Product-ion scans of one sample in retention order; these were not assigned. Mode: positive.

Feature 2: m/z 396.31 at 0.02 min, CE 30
big peaks [above 50% of base peak]: 283.742 | mid-size peaks [15-50%]: 157.981, 164.831, 87.027, 339.149, 103.865, 245.063, 385.443, 278.750, 52.932

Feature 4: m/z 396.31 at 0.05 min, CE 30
big peaks [above 50% of base peak]: 283.742, 240.293 | mid-size peaks [15-50%]: 87.912, 128.966, 60.888, 91.950, 125.083, 157.062, 338.785, 99.025, 55.010, 89.884, 60.981, 237.184

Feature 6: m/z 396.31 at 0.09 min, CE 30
big peaks [above 50% of base peak]: 283.742 | mid-size peaks [15-50%]: 182.904, 193.837, 72.877, 57.969, 373.225, 158.829, 122.969, 229.087, 154.092, 66.931, 129.110, 339.275, 108.917, 166.134, 388.771, 345.165, 65.098

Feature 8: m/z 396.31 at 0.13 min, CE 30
big peaks [above 50% of base peak]: 283.741, 276.039, 380.867, 126.849, 202.775, 362.797, 257.216, 300.854, 255.019, 58.902, 178.155, 211.003

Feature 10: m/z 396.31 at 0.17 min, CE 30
big peaks [above 50% of base peak]: 283.741 | mid-size peaks [15-50%]: 267.093, 134.044, 263.861, 156.950, 321.367, 128.007, 255.137, 387.705, 111.931, 368.124, 96.057, 361.765, 180.221, 105.131, 315.174

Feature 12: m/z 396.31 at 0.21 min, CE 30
big peaks [above 50% of base peak]: 283.741, 50.080, 323.742, 199.203, 89.916, 361.312, 328.149 | mid-size peaks [15-50%]: 79.067, 274.697, 379.324, 290.044, 271.011, 192.195

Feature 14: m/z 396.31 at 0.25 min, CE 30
big peaks [above 50% of base peak]: 283.742, 252.208, 331.929, 104.891, 189.936, 376.835, 276.797, 194.984, 105.998, 149.112 | mid-size peaks [15-50%]: 171.179, 86.893, 158.903, 377.035, 318.824, 50.993, 71.895, 179.023

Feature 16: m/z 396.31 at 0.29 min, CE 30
big peaks [above 50% of base peak]: 283.742, 50.975, 365.686, 149.054, 237.861, 205.770, 288.034, 59.045, 329.844, 280.078, 182.926, 233.041, 186.130, 54.899, 150.814 | mid-size peaks [15-50%]: 302.184, 211.819, 141.818

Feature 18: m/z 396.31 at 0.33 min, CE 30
big peaks [above 50% of base peak]: 283.741, 246.295, 364.411, 145.988, 347.365, 259.753, 280.220, 144.928, 346.720, 66.901, 301.083, 219.006, 103.128, 214.126, 51.005, 135.015, 60.994, 57.082

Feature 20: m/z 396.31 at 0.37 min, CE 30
big peaks [above 50% of base peak]: 283.742, 110.113, 192.776, 253.948, 50.070 | mid-size peaks [15-50%]: 155.125, 227.275, 359.670, 159.087, 279.855, 363.407, 193.077, 88.059, 53.905, 65.896, 110.083, 140.034, 126.130

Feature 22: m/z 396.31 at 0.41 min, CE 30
big peaks [above 50% of base peak]: 283.742 | mid-size peaks [15-50%]: 191.064, 377.674, 115.056, 176.900, 187.989, 197.242, 79.026, 124.840, 83.027, 228.078, 69.093, 182.151, 72.976, 57.066, 94.916

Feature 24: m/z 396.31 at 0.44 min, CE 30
big peaks [above 50% of base peak]: 283.741, 136.069, 237.300 | mid-size peaks [15-50%]: 180.893, 385.177, 297.760, 293.169, 141.158, 218.080, 361.950, 64.958, 123.140, 90.949, 290.107, 349.997, 210.132, 346.812, 306.104

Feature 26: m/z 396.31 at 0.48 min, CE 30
big peaks [above 50% of base peak]: 283.743 | mid-size peaks [15-50%]: 78.006, 166.020, 343.306, 229.031, 183.115, 386.750, 170.848, 67.010, 262.776, 357.849, 52.018, 369.018, 227.887, 291.979, 301.720, 67.993, 74.071

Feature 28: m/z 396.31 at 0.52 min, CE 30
big peaks [above 50% of base peak]: 283.741 | mid-size peaks [15-50%]: 171.063, 220.778, 158.891, 68.102, 272.848, 85.990, 237.144, 66.894, 93.017, 359.322, 189.131, 356.659, 93.942, 66.929, 232.199

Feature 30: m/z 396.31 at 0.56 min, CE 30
big peaks [above 50% of base peak]: 283.742 | mid-size peaks [15-50%]: 280.988, 233.810, 99.073, 213.058, 51.983, 333.089, 72.933, 117.054, 329.059, 326.934, 303.103, 123.132

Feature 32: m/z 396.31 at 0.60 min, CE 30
big peaks [above 50% of base peak]: 283.740, 73.019 | mid-size peaks [15-50%]: 82.008, 269.837, 258.252, 106.100, 217.032, 65.015, 231.195, 58.965, 388.468, 103.134

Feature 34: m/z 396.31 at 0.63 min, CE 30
big peaks [above 50% of base peak]: 283.742 | mid-size peaks [15-50%]: 128.873, 200.988, 144.123, 106.042, 220.958, 306.718, 104.883, 64.069, 297.676, 312.385, 63.015, 120.088, 199.886, 95.128, 298.962

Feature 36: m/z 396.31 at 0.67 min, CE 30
big peaks [above 50% of base peak]: 283.744, 363.096, 84.981, 217.940, 165.173, 159.002, 151.904, 393.136, 301.261, 297.316, 203.981, 65.055, 186.227, 156.917, 213.198, 106.851, 259.965, 224.105

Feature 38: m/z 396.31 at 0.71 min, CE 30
big peaks [above 50% of base peak]: 283.742, 58.948, 152.117, 111.855, 214.911, 330.010, 159.008, 286.286, 255.836, 292.310, 385.262, 390.038, 109.028, 50.978, 232.842, 175.094, 113.855 | mid-size peaks [15-50%]: 64.978

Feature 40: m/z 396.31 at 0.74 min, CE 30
big peaks [above 50% of base peak]: 283.742, 85.028 | mid-size peaks [15-50%]: 396.314, 180.217, 324.211, 80.039, 86.901, 125.937, 152.053, 82.901, 79.963, 158.953, 110.048, 55.044, 345.403, 201.870, 93.896, 254.954

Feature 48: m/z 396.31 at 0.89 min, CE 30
big peaks [above 50% of base peak]: 283.742, 85.028, 396.312 | mid-size peaks [15-50%]: 121.884, 130.008, 237.188, 287.712, 131.038, 386.057, 78.020, 53.011, 163.805, 61.901, 72.053, 92.971, 391.455, 335.406, 274.997

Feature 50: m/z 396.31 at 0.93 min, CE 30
big peaks [above 50% of base peak]: 283.741 | mid-size peaks [15-50%]: 224.028, 92.862, 135.945, 138.024, 178.872, 150.139, 237.756, 86.984, 252.164, 121.081, 130.832, 365.197, 296.340, 73.957, 77.959, 69.994, 103.905

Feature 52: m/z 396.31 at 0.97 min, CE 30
big peaks [above 50% of base peak]: 283.742, 79.940, 67.092 | mid-size peaks [15-50%]: 62.999, 359.854, 185.859, 153.107, 110.950, 85.901, 217.045, 180.780, 265.033, 137.844, 308.295, 127.066, 189.176, 289.131, 140.992

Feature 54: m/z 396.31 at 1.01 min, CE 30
big peaks [above 50% of base peak]: 283.742, 211.058, 254.321, 135.127, 208.186, 381.175, 53.952, 186.879, 269.704, 100.012, 146.138, 91.865, 93.040, 314.831, 107.001, 107.034, 50.022

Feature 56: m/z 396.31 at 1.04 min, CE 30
big peaks [above 50% of base peak]: 283.741 | mid-size peaks [15-50%]: 111.141, 250.145, 145.126, 62.056, 147.030, 240.243, 80.007, 100.966, 294.871, 228.167, 102.864, 225.978, 329.722, 102.932, 158.119, 146.857, 65.915

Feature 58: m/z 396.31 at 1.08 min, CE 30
big peaks [above 50% of base peak]: 283.742 | mid-size peaks [15-50%]: 70.936, 283.352, 135.853, 107.053, 78.965, 121.123, 52.908, 144.143, 123.167, 121.945, 90.098, 325.821, 100.888, 229.241, 381.664, 93.864, 187.242

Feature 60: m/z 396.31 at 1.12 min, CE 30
big peaks [above 50% of base peak]: 283.741 | mid-size peaks [15-50%]: 123.865, 227.751, 101.935, 158.091, 129.943, 315.328, 86.073, 365.052, 82.009, 181.068, 264.079, 257.062, 236.173, 179.930, 64.929, 122.036

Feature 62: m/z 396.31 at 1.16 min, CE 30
big peaks [above 50% of base peak]: 283.742, 123.067, 123.019, 383.276, 79.965, 81.077, 248.118, 269.033, 94.038, 154.948, 50.927, 277.874, 264.747, 330.179, 301.797, 205.792, 331.307, 349.238

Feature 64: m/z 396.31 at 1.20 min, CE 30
big peaks [above 50% of base peak]: 283.742, 340.802, 110.012, 330.996, 207.968, 211.759, 369.918, 70.935, 90.967, 143.876, 133.961, 208.887, 155.186, 98.112, 170.988, 159.965, 219.109, 100.002

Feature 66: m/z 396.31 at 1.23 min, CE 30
big peaks [above 50% of base peak]: 283.741, 315.823, 78.074 | mid-size peaks [15-50%]: 200.887, 229.176, 63.932, 67.935, 52.994, 220.150, 192.871, 65.907, 236.880, 338.770, 297.026, 306.359, 97.945, 51.977, 246.086

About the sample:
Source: Homo sapiens
Mass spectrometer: Thermo LTQ XL
Material: lung tissue
Method: reversed phase C18 UPLC, LTQ XL
This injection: chromatography: Reversed phase; ACQUITY UPLC BEH C18 (50 x 2.1mm,1.7um)
Project: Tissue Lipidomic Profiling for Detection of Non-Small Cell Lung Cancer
